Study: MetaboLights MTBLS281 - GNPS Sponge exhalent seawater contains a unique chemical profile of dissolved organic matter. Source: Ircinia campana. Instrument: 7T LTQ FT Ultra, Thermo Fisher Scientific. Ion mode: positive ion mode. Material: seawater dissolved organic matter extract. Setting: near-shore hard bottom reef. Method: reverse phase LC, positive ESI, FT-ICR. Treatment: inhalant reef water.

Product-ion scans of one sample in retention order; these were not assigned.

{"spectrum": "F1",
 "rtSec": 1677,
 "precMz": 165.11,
 "mz_array": [123.971, 147.953, 122.925, 136.972, 82.993, 146.965, 122.050, 135.987, 120.932, 109.047, 58.918, 150.061, 138.010, 80.971, 95.976],
 "intensity_array": [100, 91, 36, 32, 26, 24, 10, 8, 6, 6, 5, 5, 4, 3, 2]}

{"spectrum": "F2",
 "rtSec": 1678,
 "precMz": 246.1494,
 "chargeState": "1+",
 "mz_array": [228.107, 204.115, 215.126, 229.112, 218.073, 187.088, 203.045, 202.125, 231.096, 200.168, 188.148, 201.113, 205.126, 164.199, 186.000, 175.966, 217.181, 189.165, 175.196, 190.108, 137.989, 176.978, 172.083, 191.043, 173.149, 160.076, 174.224, 219.268, 236.730, 149.995, 133.986, 214.041, 122.062, 227.193, 230.098, 178.064],
 "intensity_array": [100, 35, 34, 30, 29, 19, 19, 18, 18, 14, 14, 13, 12, 10, 9, 8, 8, 8, 7, 6, 6, 6, 6, 6, 5, 5, 4, 4, 4, 4, 4, 4, 4, 4, 4, 4]}

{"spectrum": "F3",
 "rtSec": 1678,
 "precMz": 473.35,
 "mz_array": [431.215, 413.185, 455.167, 456.158, 429.232, 430.284, 431.989, 445.165, 454.295, 427.049, 440.904, 413.731, 446.157, 437.316, 438.212, 327.207, 401.061, 411.150, 414.336, 428.029, 397.205, 345.175, 391.190, 385.363, 457.162, 299.198, 412.276, 357.074, 392.332, 355.131, 259.156, 374.257, 273.087, 331.246, 387.207, 410.251],
 "intensity_array": [100, 99, 41, 28, 18, 12, 10, 10, 9, 8, 6, 6, 5, 5, 4, 4, 4, 4, 3, 3, 3, 3, 3, 3, 3, 3, 3, 3, 3, 3, 3, 3, 2, 2, 2, 2]}

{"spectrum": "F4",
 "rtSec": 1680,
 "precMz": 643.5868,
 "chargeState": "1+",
 "mz_array": [625.177, 626.198, 584.055, 599.395, 600.685, 293.197, 554.445, 515.292, 345.007, 601.497, 538.231, 458.449, 598.525, 597.349, 572.516, 615.032, 297.298, 585.393, 463.094, 555.393, 613.443, 313.081, 340.197, 285.303, 575.521, 559.445, 576.457, 604.833, 484.130, 557.860, 607.687, 567.405, 443.654, 516.138, 494.806, 417.362],
 "intensity_array": [100, 67, 27, 22, 21, 15, 14, 13, 12, 12, 11, 11, 10, 9, 9, 9, 9, 9, 8, 8, 8, 8, 8, 8, 8, 8, 7, 7, 7, 7, 7, 7, 7, 7, 7, 6]}

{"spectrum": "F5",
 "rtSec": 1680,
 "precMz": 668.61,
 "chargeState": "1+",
 "mz_array": [650.448, 651.224, 625.186, 623.359, 610.314, 633.174, 612.429, 624.097, 275.128, 636.966, 622.666, 548.056, 611.308, 605.279, 479.330, 649.924, 363.086, 276.029, 407.168, 625.912, 359.216, 636.313, 607.462, 597.260, 624.656, 217.009, 347.026, 570.994, 332.144, 538.393, 652.352, 622.038, 386.010, 564.479, 431.192, 521.262],
 "intensity_array": [100, 70, 69, 61, 58, 54, 44, 41, 34, 32, 31, 30, 26, 24, 24, 23, 23, 22, 22, 22, 21, 21, 20, 20, 19, 18, 18, 18, 18, 17, 17, 17, 17, 17, 17, 16]}

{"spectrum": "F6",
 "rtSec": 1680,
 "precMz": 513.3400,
 "mz_array": [495.224, 496.193, 469.191, 467.068, 470.328, 513.338, 485.058, 413.310, 425.207, 494.378, 454.296, 414.214, 486.014, 452.507, 484.121, 451.435, 478.237, 411.117, 381.184, 445.136, 346.091, 438.720, 477.148, 387.198, 423.716, 455.259, 471.268, 428.017, 468.182, 453.045, 472.947, 385.207, 342.259, 320.990, 367.062, 336.374],
 "intensity_array": [100, 48, 37, 26, 24, 20, 19, 15, 13, 13, 12, 12, 11, 11, 10, 10, 10, 10, 9, 9, 9, 9, 9, 9, 9, 8, 8, 8, 8, 8, 7, 7, 7, 7, 7, 6]}

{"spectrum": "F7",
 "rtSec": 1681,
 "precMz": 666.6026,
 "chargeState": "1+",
 "mz_array": [648.261, 649.179, 623.229, 666.600, 602.340, 625.357, 620.227, 622.078, 507.095, 636.274, 631.244, 481.307, 469.405, 638.408, 606.202, 649.687, 341.193, 563.776, 373.284, 637.441, 609.088, 660.127, 603.262, 559.273, 499.461, 485.382, 635.128, 355.028, 433.122, 487.477, 401.089, 607.388, 525.230, 384.260, 639.267, 591.431],
 "intensity_array": [100, 34, 33, 29, 27, 21, 19, 18, 17, 17, 15, 15, 14, 14, 13, 13, 13, 12, 12, 11, 11, 11, 9, 9, 9, 8, 8, 8, 8, 8, 7, 7, 7, 7, 7, 7]}

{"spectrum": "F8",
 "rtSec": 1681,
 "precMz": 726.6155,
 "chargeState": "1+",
 "mz_array": [708.170, 432.018, 431.260, 446.315, 473.208, 709.252, 416.186, 403.341, 450.282, 476.457, 565.067, 641.428, 436.101, 463.167, 658.443, 434.107, 594.454, 474.329, 683.415, 449.074, 341.215, 406.273, 261.179, 627.488, 459.223, 372.063, 396.139, 628.241, 517.500, 690.715, 612.144, 462.222, 599.141, 648.102, 535.904, 602.243],
 "intensity_array": [100, 61, 30, 29, 27, 22, 21, 18, 16, 13, 12, 12, 11, 11, 11, 10, 10, 10, 10, 9, 8, 8, 8, 8, 8, 8, 8, 7, 7, 7, 6, 6, 6, 6, 6, 6]}

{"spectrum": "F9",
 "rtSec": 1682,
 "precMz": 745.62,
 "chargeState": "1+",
 "mz_array": [727.211, 728.312, 601.223, 557.019, 709.320, 407.041, 702.357, 582.066, 575.364, 413.433, 457.160, 282.173, 573.434, 703.466, 599.257, 384.295, 542.528, 704.200, 677.755, 437.402, 717.715, 449.154, 400.182, 645.788, 436.314, 414.292, 632.717, 727.775, 657.585, 527.636, 376.063, 701.580, 318.249, 685.367, 435.002, 514.066],
 "intensity_array": [100, 39, 21, 21, 20, 20, 19, 18, 18, 17, 17, 17, 16, 16, 15, 14, 13, 13, 12, 12, 12, 12, 12, 11, 11, 11, 11, 11, 10, 10, 10, 10, 10, 10, 10, 10]}

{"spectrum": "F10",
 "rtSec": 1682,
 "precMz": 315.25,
 "mz_array": [241.058, 297.083, 298.069, 287.157, 271.163, 185.071, 255.167, 259.095, 270.114, 269.174, 273.180, 279.115, 256.014, 288.094, 272.126, 243.086, 257.080, 299.133, 254.157, 283.114, 299.935, 301.172, 274.280, 228.956, 203.025, 242.109, 252.153, 285.253, 244.015, 218.279, 189.942, 232.107, 257.992, 198.222, 213.212, 253.099],
 "intensity_array": [100, 48, 17, 13, 12, 12, 10, 10, 10, 10, 9, 8, 8, 8, 6, 6, 5, 4, 4, 4, 4, 3, 3, 3, 3, 3, 3, 3, 3, 3, 3, 2, 2, 2, 2, 2]}

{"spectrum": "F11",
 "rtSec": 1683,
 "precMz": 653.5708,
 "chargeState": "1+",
 "mz_array": [653.573, 635.326, 383.329, 617.223, 389.325, 608.038, 609.288, 319.274, 401.123, 355.071, 607.208, 537.378, 303.205, 595.374, 431.402, 201.076, 358.903, 533.140, 487.427, 591.096, 387.253, 369.198, 484.176, 507.103, 299.133, 333.230, 581.307, 526.404, 636.236, 624.388, 321.386, 384.187, 257.262, 215.027, 445.123, 590.497],
 "intensity_array": [100, 13, 9, 7, 4, 3, 3, 3, 3, 2, 2, 2, 2, 2, 2, 2, 2, 2, 2, 2, 2, 2, 2, 2, 2, 2, 2, 2, 2, 1, 1, 1, 1, 1, 1, 1]}

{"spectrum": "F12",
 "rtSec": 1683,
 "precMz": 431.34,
 "mz_array": [413.203, 414.002, 387.150, 388.191, 389.179, 372.230, 362.722, 371.247, 373.001, 386.095, 369.228, 403.297, 385.344, 395.194, 415.168, 327.165, 301.139, 304.997, 404.092, 351.078, 343.083, 308.363, 274.096, 268.241, 136.921, 337.267, 315.264, 262.172, 272.172, 410.785, 376.079, 360.263, 335.021, 401.106, 397.287, 330.240],
 "intensity_array": [100, 27, 11, 9, 8, 8, 7, 4, 4, 4, 4, 3, 3, 3, 3, 3, 3, 3, 3, 3, 2, 2, 2, 2, 2, 2, 2, 2, 2, 2, 2, 2, 2, 2, 2, 2]}

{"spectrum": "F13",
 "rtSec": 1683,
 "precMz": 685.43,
 "mz_array": [667.260, 639.327, 666.329, 668.215, 445.282, 641.240, 640.405, 649.468, 642.383, 613.401, 625.212, 656.737, 323.920, 657.455, 475.002, 614.697, 597.141, 523.141, 389.175, 361.076, 373.398, 505.281, 327.269, 438.368, 439.086, 336.329, 466.193, 231.274, 539.094, 496.270, 374.135, 408.947, 380.002, 329.073, 581.300, 315.055],
 "intensity_array": [100, 24, 18, 17, 17, 15, 14, 14, 13, 13, 12, 12, 11, 10, 10, 10, 9, 8, 8, 8, 8, 8, 7, 7, 7, 7, 7, 7, 6, 6, 6, 6, 6, 6, 6, 6]}

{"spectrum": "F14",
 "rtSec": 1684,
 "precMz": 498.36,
 "mz_array": [438.320, 480.234, 481.265, 454.154, 470.404, 455.119, 439.317, 451.994, 371.167, 452.892, 306.383, 471.406, 440.390, 400.199, 469.211, 467.235, 413.013, 395.087, 427.337, 408.278, 482.312, 370.324, 366.370, 462.247, 430.278, 457.062, 384.410, 468.433, 360.169, 324.361, 341.200, 343.906, 418.404, 256.164, 279.070, 463.206],
 "intensity_array": [100, 67, 25, 16, 12, 10, 8, 8, 7, 6, 5, 5, 4, 4, 4, 4, 3, 3, 3, 3, 3, 3, 3, 3, 3, 3, 3, 2, 2, 2, 2, 2, 2, 2, 2, 2]}

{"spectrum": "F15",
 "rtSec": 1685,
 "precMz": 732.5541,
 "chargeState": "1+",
 "mz_array": [714.359, 674.451, 713.844, 688.266, 476.273, 723.640, 326.972, 420.178, 398.197, 417.162, 715.172, 369.174, 556.209, 659.482, 421.898, 396.275, 600.493, 686.555, 697.525, 672.434, 690.404, 459.282, 549.748, 702.493, 704.106, 604.897, 555.223, 432.308, 694.490, 330.320, 419.144, 561.633, 696.282, 513.066, 437.096, 475.558],
 "intensity_array": [100, 41, 37, 30, 29, 26, 22, 21, 20, 20, 20, 19, 18, 18, 17, 16, 14, 13, 13, 13, 12, 12, 12, 12, 12, 11, 11, 11, 11, 11, 11, 11, 10, 10, 10, 10]}

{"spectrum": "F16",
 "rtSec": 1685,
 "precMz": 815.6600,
 "mz_array": [757.374, 755.403, 797.352, 773.285, 756.224, 678.261, 557.473, 472.149, 769.106, 380.218, 615.206, 741.741, 771.373, 469.085, 449.277, 744.923, 779.163, 798.088, 535.380, 555.375, 467.037, 420.966, 697.420, 383.136, 408.178, 371.316, 435.089, 480.735, 501.182, 561.332, 598.328, 484.340, 735.160, 736.154, 543.394, 655.682],
 "intensity_array": [100, 15, 10, 10, 10, 7, 7, 6, 6, 6, 6, 6, 5, 5, 5, 5, 4, 4, 4, 4, 4, 4, 4, 4, 4, 4, 4, 3, 3, 3, 3, 3, 3, 3, 3, 3]}

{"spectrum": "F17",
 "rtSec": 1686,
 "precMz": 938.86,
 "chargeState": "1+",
 "mz_array": [920.443, 431.268, 417.424, 880.208, 902.014, 616.216, 625.121, 801.463, 561.907, 507.406, 448.952, 433.252, 416.042, 756.726, 481.214, 751.644, 614.476, 834.083, 924.185, 746.311, 784.451, 906.264, 603.986, 484.171, 795.976, 556.035, 366.200],
 "intensity_array": [100, 56, 46, 40, 36, 36, 27, 23, 21, 20, 20, 17, 17, 16, 16, 15, 15, 15, 15, 14, 14, 13, 11, 11, 10, 10, 9]}

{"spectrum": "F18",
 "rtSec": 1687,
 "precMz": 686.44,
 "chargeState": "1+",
 "mz_array": [669.334, 668.210, 668.710, 640.316, 644.280, 667.211, 654.623, 435.356, 658.003, 376.059, 431.151, 443.397, 627.381, 385.211, 560.234, 570.419, 648.045, 552.075, 482.473, 494.250, 582.179, 642.325, 479.379, 527.438, 553.214, 571.057, 641.247, 264.044, 501.227, 485.341, 541.123, 596.188, 638.743, 247.091, 626.355, 379.293],
 "intensity_array": [100, 83, 49, 41, 41, 39, 35, 19, 19, 16, 14, 14, 14, 13, 13, 13, 13, 12, 12, 12, 11, 11, 11, 11, 11, 11, 11, 11, 10, 10, 10, 10, 10, 9, 9, 9]}

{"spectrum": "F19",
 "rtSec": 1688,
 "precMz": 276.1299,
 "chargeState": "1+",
 "mz_array": [276.133, 258.118, 230.052, 248.223, 259.030, 232.037, 216.012, 217.004, 257.088, 233.999, 202.056, 204.134, 231.143, 206.113, 203.193, 218.156, 233.076, 188.052, 240.266, 205.112, 245.108, 190.215, 247.128, 244.054, 261.060, 214.078, 246.182, 191.074, 178.095, 137.986, 148.056, 186.008, 176.193, 219.065, 235.167, 213.032],
 "intensity_array": [100, 83, 27, 17, 17, 13, 12, 12, 12, 10, 9, 9, 8, 8, 8, 7, 7, 6, 6, 6, 6, 6, 6, 6, 5, 5, 5, 4, 4, 4, 4, 4, 4, 4, 3, 3]}

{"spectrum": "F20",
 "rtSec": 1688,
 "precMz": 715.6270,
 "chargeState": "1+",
 "mz_array": [697.426, 671.365, 655.016, 687.385, 569.331, 573.283, 656.303, 439.173, 391.117, 653.006, 313.260, 698.400, 595.269, 433.297, 657.329, 487.207, 639.389, 473.117, 237.144, 637.253, 301.286, 596.281, 635.259, 475.969, 669.403, 644.223, 685.247, 528.126, 496.475, 414.834, 600.344, 547.376, 475.337, 371.388, 525.466, 544.221],
 "intensity_array": [100, 47, 31, 29, 28, 24, 23, 22, 21, 21, 21, 21, 20, 18, 18, 17, 16, 16, 16, 15, 15, 15, 14, 13, 13, 13, 12, 12, 12, 12, 12, 11, 11, 11, 11, 11]}

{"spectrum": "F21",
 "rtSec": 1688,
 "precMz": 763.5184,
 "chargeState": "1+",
 "mz_array": [745.338, 746.351, 373.357, 717.523, 407.426, 719.726, 726.504, 695.356, 379.164, 682.626, 689.566, 709.069, 511.494, 613.082, 735.231, 617.390, 635.093, 309.284, 285.320, 747.258, 669.231, 691.324, 705.500, 663.679, 716.821, 383.225, 339.407, 731.407, 747.974, 603.223, 455.384, 417.175, 665.512, 469.010, 470.147, 385.218],
 "intensity_array": [100, 40, 35, 33, 22, 20, 20, 18, 17, 17, 15, 14, 13, 13, 13, 13, 13, 12, 11, 11, 11, 11, 10, 10, 10, 10, 10, 10, 10, 10, 9, 9, 9, 9, 9, 9]}

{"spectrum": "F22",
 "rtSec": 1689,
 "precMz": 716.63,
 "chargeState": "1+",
 "mz_array": [575.394, 699.396, 698.378, 680.175, 672.375, 658.713, 340.912, 657.403, 671.265, 689.185, 550.251, 686.299, 513.354, 458.351, 255.162, 406.265, 476.509, 366.278, 613.069, 444.894, 462.236, 588.571, 504.930, 380.324, 453.276, 581.134, 580.066, 389.948, 396.074, 300.919, 598.046, 389.052, 425.144, 537.155, 669.587, 368.339],
 "intensity_array": [100, 29, 21, 12, 10, 10, 9, 9, 8, 8, 7, 7, 7, 6, 6, 6, 5, 5, 5, 5, 5, 5, 5, 4, 4, 4, 4, 4, 4, 4, 4, 4, 4, 4, 4, 4]}

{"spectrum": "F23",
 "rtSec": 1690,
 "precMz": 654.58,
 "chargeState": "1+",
 "mz_array": [654.589, 636.358, 383.188, 611.404, 384.284, 401.255, 604.374, 355.306, 481.433, 389.310, 618.539, 637.329, 390.391, 497.475, 597.659, 369.141, 299.166, 243.049, 624.584, 398.277, 313.170, 345.185, 541.144, 201.051, 334.173, 373.319, 399.034, 382.238, 371.274, 597.057, 613.266, 301.812, 544.424, 595.214, 574.667, 479.216],
 "intensity_array": [100, 19, 17, 8, 6, 6, 5, 5, 4, 4, 4, 4, 3, 3, 3, 3, 3, 3, 2, 2, 2, 2, 2, 2, 2, 2, 2, 2, 2, 2, 2, 2, 2, 2, 2, 2]}

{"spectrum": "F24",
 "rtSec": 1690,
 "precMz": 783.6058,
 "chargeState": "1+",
 "mz_array": [765.491, 694.287, 623.291, 736.638, 621.337, 347.398, 455.040, 668.432, 701.346, 461.247, 551.237, 711.802, 297.135, 595.283, 738.398, 355.362, 740.276, 435.227, 375.016, 721.332, 735.939, 739.131, 637.571, 523.494, 669.854, 563.395, 373.404, 655.036, 676.602, 498.058, 453.049, 599.166, 423.210, 336.016, 724.512, 412.220],
 "intensity_array": [100, 37, 22, 20, 15, 15, 15, 14, 14, 13, 13, 13, 13, 12, 12, 12, 12, 11, 11, 11, 11, 11, 10, 10, 10, 9, 9, 9, 8, 8, 8, 8, 8, 8, 8, 7]}

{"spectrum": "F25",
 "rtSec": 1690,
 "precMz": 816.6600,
 "mz_array": [758.521, 772.360, 774.320, 726.367, 635.961, 798.241, 337.025, 748.094, 788.164, 810.384, 712.168, 485.742, 572.079, 441.339, 525.798, 615.239, 784.264, 754.419, 445.149, 505.424, 775.298, 679.712, 474.053, 757.830, 800.555, 584.181, 657.398, 329.938, 662.177, 431.338, 543.174, 497.472, 453.455, 368.336, 628.352, 769.249],
 "intensity_array": [100, 45, 38, 33, 28, 25, 23, 18, 15, 14, 13, 13, 12, 12, 11, 11, 11, 11, 10, 10, 10, 10, 10, 9, 9, 8, 8, 8, 8, 8, 7, 7, 7, 7, 7, 6]}

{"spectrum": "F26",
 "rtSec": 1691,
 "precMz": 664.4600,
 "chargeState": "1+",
 "mz_array": [608.296, 552.172, 607.272, 551.195, 646.381, 621.414, 496.249, 603.335, 620.206, 647.101, 494.471, 519.240, 477.385, 605.762, 507.454, 359.320, 332.325, 505.472, 636.291, 647.776, 622.105, 503.250, 373.184, 662.131, 411.247, 549.585, 334.008, 488.411, 399.191, 483.188, 620.791, 370.127, 353.045, 271.212, 629.166, 512.398],
 "intensity_array": [100, 45, 28, 19, 17, 6, 4, 4, 4, 3, 3, 2, 2, 2, 2, 2, 2, 2, 2, 2, 2, 2, 2, 1, 1, 1, 1, 1, 1, 1, 1, 1, 1, 1, 1, 1]}

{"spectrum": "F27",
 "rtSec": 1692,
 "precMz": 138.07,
 "mz_array": [109.922, 96.011, 121.045, 120.064, 94.946, 93.109, 130.061, 123.148, 69.098, 108.870, 82.961, 80.086, 114.115, 57.999, 68.032],
 "intensity_array": [100, 97, 30, 19, 15, 8, 7, 6, 5, 5, 4, 4, 4, 3, 2]}

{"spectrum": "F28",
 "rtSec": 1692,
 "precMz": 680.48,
 "mz_array": [662.447, 661.817, 663.675, 631.127, 635.100, 637.306, 652.337, 521.199, 633.674, 620.421, 357.284, 349.229, 457.172, 493.276, 636.469, 578.356, 470.335, 506.786, 500.162, 304.214, 348.321, 462.515, 518.354, 391.920, 504.868, 239.987, 649.235, 492.127, 553.309, 663.173, 390.012, 391.274, 322.306, 639.248, 367.961, 364.128],
 "intensity_array": [100, 69, 42, 39, 37, 36, 28, 26, 22, 21, 21, 20, 18, 16, 16, 16, 16, 15, 15, 15, 15, 15, 15, 15, 14, 14, 14, 14, 14, 13, 13, 13, 13, 13, 12, 12]}

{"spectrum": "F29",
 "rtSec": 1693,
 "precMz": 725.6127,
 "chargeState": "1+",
 "mz_array": [431.034, 707.452, 683.069, 688.950, 579.378, 708.324, 449.266, 391.079, 472.168, 445.080, 637.312, 679.215, 472.906, 433.182, 667.042, 574.195, 710.175, 527.317, 695.283, 599.215, 473.473, 571.369, 680.376, 401.232, 343.252, 681.233, 377.304, 375.198, 697.484, 531.479, 251.152, 415.942, 264.805, 295.210, 631.325, 706.938],
 "intensity_array": [100, 17, 10, 10, 7, 7, 7, 7, 6, 6, 6, 6, 6, 5, 5, 5, 4, 4, 4, 4, 4, 4, 4, 4, 4, 4, 4, 3, 3, 3, 3, 3, 3, 3, 3, 3]}

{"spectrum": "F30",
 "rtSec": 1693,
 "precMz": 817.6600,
 "mz_array": [759.303, 799.085, 757.403, 743.717, 431.356, 387.398, 776.938, 789.718, 487.235, 790.483, 605.377, 595.309, 559.400, 671.318, 681.154, 544.284, 773.675, 493.227, 513.189, 463.477, 775.849, 350.265, 577.396, 532.161, 775.180, 608.355, 540.155, 673.565, 454.267, 269.161, 409.033, 359.343, 670.322, 436.231, 527.570, 702.467],
 "intensity_array": [100, 45, 26, 25, 22, 21, 21, 20, 19, 19, 19, 18, 17, 17, 17, 17, 17, 17, 17, 17, 16, 15, 15, 15, 15, 14, 14, 14, 14, 13, 13, 13, 13, 13, 13, 13]}

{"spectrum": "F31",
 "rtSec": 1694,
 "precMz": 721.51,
 "mz_array": [702.985, 677.461, 704.117, 675.100, 703.528, 402.212, 533.153, 375.116, 595.030, 423.159, 537.406, 532.230, 686.314, 463.866, 424.976, 445.168, 693.424, 684.615, 549.503, 371.238, 369.196, 663.225, 391.443, 649.064, 408.309, 662.388, 447.246, 331.381, 247.270, 387.029, 575.371, 664.410, 475.374, 650.235, 301.081, 622.308],
 "intensity_array": [100, 56, 45, 32, 29, 25, 23, 22, 22, 21, 21, 19, 18, 18, 16, 16, 16, 16, 15, 15, 15, 14, 14, 13, 13, 13, 13, 13, 12, 12, 12, 12, 11, 11, 11, 10]}

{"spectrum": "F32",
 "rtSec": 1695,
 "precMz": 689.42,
 "mz_array": [671.434, 652.469, 538.897, 670.642, 341.317, 645.047, 630.358, 300.215, 621.172, 351.658, 304.102, 543.062, 658.345, 628.158, 499.277, 547.636, 359.119, 443.218, 353.290, 330.279, 391.222, 629.402, 625.632, 483.222, 339.213, 502.024, 276.190, 544.513, 561.512, 617.507, 643.104, 606.227, 607.146, 336.332, 433.311, 290.143],
 "intensity_array": [100, 24, 21, 19, 15, 14, 14, 13, 13, 13, 13, 12, 12, 12, 12, 11, 11, 11, 10, 10, 9, 9, 9, 9, 9, 9, 9, 9, 9, 9, 8, 8, 8, 8, 8, 8]}

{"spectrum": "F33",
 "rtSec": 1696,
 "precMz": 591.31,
 "mz_array": [573.291, 547.340, 572.345, 544.915, 563.159, 548.383, 529.252, 574.277, 459.352, 490.744, 555.201, 419.165, 531.295, 491.514, 561.294, 415.306, 545.893, 574.977, 472.902, 287.214, 462.460, 310.178, 563.727, 509.440, 317.230, 392.039, 297.146, 503.304, 274.241, 398.195, 465.105, 374.957, 410.216, 347.142, 427.264, 533.161],
 "intensity_array": [100, 29, 22, 18, 17, 15, 14, 14, 11, 10, 10, 9, 9, 8, 8, 7, 7, 7, 6, 6, 6, 6, 6, 5, 5, 5, 5, 5, 5, 5, 5, 5, 5, 4, 4, 4]}

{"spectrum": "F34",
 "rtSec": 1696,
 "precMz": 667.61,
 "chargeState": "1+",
 "mz_array": [649.110, 623.180, 650.335, 621.163, 639.367, 631.140, 511.392, 409.183, 493.401, 369.006, 281.213, 595.293, 593.413, 605.350, 604.303, 611.337, 626.284, 622.380, 507.248, 367.305, 330.946, 596.288, 468.273, 343.284, 337.196, 651.323, 413.268, 351.183, 530.810, 528.051, 389.247, 232.244, 345.232, 375.209, 540.107, 624.505],
 "intensity_array": [100, 64, 52, 39, 29, 26, 25, 23, 20, 19, 17, 17, 17, 16, 15, 15, 15, 15, 15, 14, 14, 14, 14, 14, 12, 12, 12, 11, 11, 11, 11, 11, 10, 10, 10, 10]}

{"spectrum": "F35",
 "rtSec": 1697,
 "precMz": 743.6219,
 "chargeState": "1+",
 "mz_array": [725.391, 489.418, 427.182, 726.238, 701.262, 683.339, 699.390, 700.286, 385.115, 669.237, 697.456, 640.675, 492.965, 351.130, 377.436, 494.261, 585.345, 492.314, 333.138, 727.583, 474.650, 612.104, 363.040, 315.213, 469.257, 715.049, 634.308, 359.266, 393.063, 276.181, 367.043, 432.362, 656.499, 648.256, 634.821, 518.263],
 "intensity_array": [100, 29, 21, 21, 18, 17, 16, 15, 13, 12, 11, 11, 8, 8, 7, 7, 6, 6, 6, 6, 6, 6, 5, 5, 5, 5, 5, 5, 5, 5, 5, 4, 4, 4, 4, 4]}

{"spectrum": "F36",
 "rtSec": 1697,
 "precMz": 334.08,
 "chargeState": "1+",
 "mz_array": [316.105, 306.264, 290.244, 289.166, 288.136, 315.208, 317.118, 274.196, 275.117, 260.121, 276.178, 272.045, 273.223, 292.191, 262.132, 304.144, 188.064, 232.195, 287.240, 298.238, 270.120, 256.023, 302.290, 192.023, 278.311, 205.059, 203.200],
 "intensity_array": [100, 29, 25, 21, 21, 19, 13, 13, 12, 11, 10, 9, 9, 8, 8, 7, 6, 6, 6, 5, 5, 5, 5, 5, 5, 4, 4]}

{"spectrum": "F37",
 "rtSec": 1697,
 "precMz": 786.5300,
 "mz_array": [663.245, 768.299, 607.372, 728.502, 744.649, 684.137, 742.113, 767.582, 480.267, 418.234, 704.485, 740.184, 742.629, 712.272, 612.293, 353.139, 344.159, 477.122, 686.392, 778.182, 614.050, 301.285, 639.476, 397.185, 515.736, 490.324, 478.138, 587.081, 688.126, 427.148, 402.224, 359.329, 431.227, 417.172, 518.352, 723.170],
 "intensity_array": [100, 35, 19, 17, 15, 14, 11, 10, 10, 8, 7, 7, 7, 6, 6, 6, 5, 5, 5, 5, 5, 5, 5, 5, 4, 4, 4, 4, 4, 4, 4, 4, 4, 4, 4, 4]}

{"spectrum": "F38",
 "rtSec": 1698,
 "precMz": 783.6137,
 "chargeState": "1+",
 "mz_array": [766.612, 766.079, 720.570, 737.996, 707.361, 404.279, 472.669, 749.454, 387.258, 409.968, 667.885, 748.530, 448.397, 530.150, 262.994, 767.281, 740.529, 404.938, 438.400, 727.149, 756.222, 769.319, 392.995, 453.300, 714.874, 449.501, 664.414, 699.244, 494.186, 739.097, 474.151, 686.136, 729.450, 546.308, 687.072, 571.501],
 "intensity_array": [100, 88, 45, 43, 40, 35, 35, 31, 29, 28, 27, 27, 26, 26, 26, 25, 24, 24, 24, 23, 22, 20, 20, 20, 18, 18, 18, 18, 17, 15, 15, 15, 15, 15, 15, 15]}

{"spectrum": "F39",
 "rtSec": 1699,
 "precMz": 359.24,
 "mz_array": [341.241, 342.167, 340.190, 315.174, 313.198, 316.152, 314.123, 317.091, 300.195, 331.131, 332.184, 299.159, 298.175, 297.150, 271.116, 301.117, 286.169, 302.275, 318.097, 323.167, 303.189, 296.278, 330.247, 229.132, 295.064, 284.153, 201.955, 279.151, 328.139, 274.059, 258.201, 217.102, 287.261, 285.159, 309.355, 324.180],
 "intensity_array": [100, 32, 14, 10, 9, 9, 8, 8, 8, 8, 7, 6, 6, 5, 5, 5, 5, 5, 4, 4, 4, 3, 3, 3, 3, 3, 3, 3, 3, 3, 3, 3, 3, 3, 3, 3]}

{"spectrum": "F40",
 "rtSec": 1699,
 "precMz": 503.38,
 "mz_array": [487.207, 485.162, 486.165, 459.212, 460.180, 457.051, 443.284, 476.303, 375.274, 467.075, 342.994, 358.212, 207.008, 361.226, 461.434, 475.098, 192.933, 335.320, 445.017, 462.223, 471.192, 329.040, 315.150, 429.200, 359.378, 403.156, 441.037, 448.524, 427.120, 311.107, 468.175, 329.998, 300.104, 458.313, 449.195, 399.311],
 "intensity_array": [100, 62, 58, 45, 21, 18, 16, 16, 12, 11, 11, 11, 10, 9, 9, 9, 9, 8, 8, 8, 7, 7, 7, 6, 6, 6, 6, 6, 6, 6, 6, 5, 5, 5, 5, 5]}
